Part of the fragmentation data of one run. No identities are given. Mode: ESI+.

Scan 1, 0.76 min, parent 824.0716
203.0521|100 204.0571|12 365.1048|5
421.0308|4 644.0112|48 645.0134|10

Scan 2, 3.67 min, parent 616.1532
129.0528|7 153.0168|14 163.0352|4
203.0224|4 219.0187|6 289.0705|100
290.0746|17 311.0523|8 317.0476|10
318.0627|8 321.0413|4 327.0213|7
331.1008|41 332.1028|4 345.0282|10
363.0374|14 381.0474|4 387.0383|4
405.0483|5 462.0991|27 473.1029|4
475.9892|5 477.9919|5 483.1084|12
489.0656|11 507.0754|4 540.0042|12
558.0190|5

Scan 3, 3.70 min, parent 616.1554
289.0675|82 303.0496|22 331.1032|100
413.9732|19 475.9979|20 477.9883|46
483.1059|29 540.0157|61

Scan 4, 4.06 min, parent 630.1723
85.0301|5 129.0551|5 153.0172|14
177.0550|5 195.0262|3 262.0615|3
303.0852|100 304.0887|18 316.0716|2
325.0701|14 331.1003|38 332.1031|6
341.0321|3 345.1003|4 359.0391|5
369.1002|4 377.0487|5 395.0620|7
401.0794|7 403.0936|5 419.0687|5
431.1320|3 445.0731|2 476.1156|23
483.1121|16 487.1240|6 503.0904|9
521.0953|5

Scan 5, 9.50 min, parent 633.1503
223.0639|8 224.0618|5 225.0474|7
227.0381|4 266.9956|3 268.9978|3
282.0465|4 283.0441|2 285.0080|5
286.0074|3 287.0045|4 299.0629|5
300.0622|4 301.0585|8 343.0146|3
355.0671|9 356.0696|8 357.0668|17
358.0712|5 359.0211|2 360.0285|3
361.0281|3 371.1016|5 372.0983|2
373.1046|5 375.0807|2 431.0869|2
633.1499|100

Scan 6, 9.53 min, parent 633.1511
223.0629|13 225.0550|9 283.0536|6
287.0019|5 300.0612|6 301.0644|8
355.0718|11 356.0713|15 357.0658|14
633.1500|100

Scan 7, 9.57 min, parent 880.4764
303.9884|6 305.9802|100 306.9793|16
575.5045|5 576.5045|5 723.5919|7
724.6136|5 880.4780|68

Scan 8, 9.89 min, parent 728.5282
83.0878|3 95.0847|4 109.0999|3
121.1069|4 123.1146|5 125.1305|3
135.1157|4 137.1296|3 148.9902|5
149.1344|3 155.0093|4 163.1494|5
183.0404|8 184.0727|3 245.2267|4
247.2433|3 263.2365|10 264.2379|3
265.2494|7 337.2757|7 339.2874|11
577.5139|3 599.5005|20 600.5021|4
601.5181|100 602.5226|45 603.5250|5
725.4927|6

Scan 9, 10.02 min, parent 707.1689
167.0523|2 184.0706|2 203.0519|2
223.0647|7 225.0607|4 281.0475|3
283.0513|2 285.0125|2 288.0106|2
298.0883|2 299.0636|6 300.0594|3
301.0629|3 343.0153|3 355.0695|10
356.0674|5 357.0671|10 358.0674|2
360.0262|3 361.0312|3 373.0989|2
429.0897|2 431.0845|2 577.5169|3
707.1687|100

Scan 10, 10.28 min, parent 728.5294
95.0857|5 123.1157|4 148.9965|9
151.1472|5 155.0080|4 183.0400|8
247.2424|4 263.2349|6 265.2494|4
337.2732|7 339.2873|7 340.2897|4
576.5125|5 599.5037|17 600.5103|13
601.5177|100 602.5231|39 603.5253|6
725.5001|6 726.5049|5

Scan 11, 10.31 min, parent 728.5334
95.0864|6 109.1007|4 123.1175|7
137.1321|7 148.9962|10 150.9997|4
161.1328|4 183.0385|8 184.0721|8
263.2365|10 265.2550|6 337.2710|10
339.2938|6 598.4863|6 599.5004|18
600.5056|6 601.5177|100 602.5232|56
603.5303|16 685.4330|5 725.4997|11

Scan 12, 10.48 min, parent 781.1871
146.9806|8 184.0725|21 223.0583|4
224.0614|3 225.0477|3 281.0487|4
282.0542|2 285.0109|5 287.0052|3
299.0643|6 300.0644|5 301.0575|2
342.0180|3 355.0726|9 356.0712|10
357.0688|15 359.0274|4 360.0254|3
361.0304|3 371.0981|3 372.0973|3
430.0876|4 431.0860|3 575.4993|3
597.4785|5 599.4985|2 721.4738|5
781.1879|100

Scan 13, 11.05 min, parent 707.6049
203.0536|2 705.5141|1 707.6057|100

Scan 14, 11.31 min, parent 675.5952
675.4722|5 675.5873|100

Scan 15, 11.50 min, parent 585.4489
529.3826|9 585.4494|100

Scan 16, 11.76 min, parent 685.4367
685.2865|1 685.4361|100

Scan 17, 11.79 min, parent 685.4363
685.4365|100

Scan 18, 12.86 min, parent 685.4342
685.3474|5 685.4352|100

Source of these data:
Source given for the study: food metagenome
Mass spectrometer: maXis
Study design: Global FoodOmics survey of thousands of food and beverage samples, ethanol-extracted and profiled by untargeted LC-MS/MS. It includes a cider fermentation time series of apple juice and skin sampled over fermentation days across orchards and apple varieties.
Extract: ethanol-water
Method: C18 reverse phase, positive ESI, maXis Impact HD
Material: food
Dataset: GFOP - Food - Plate1-26;28
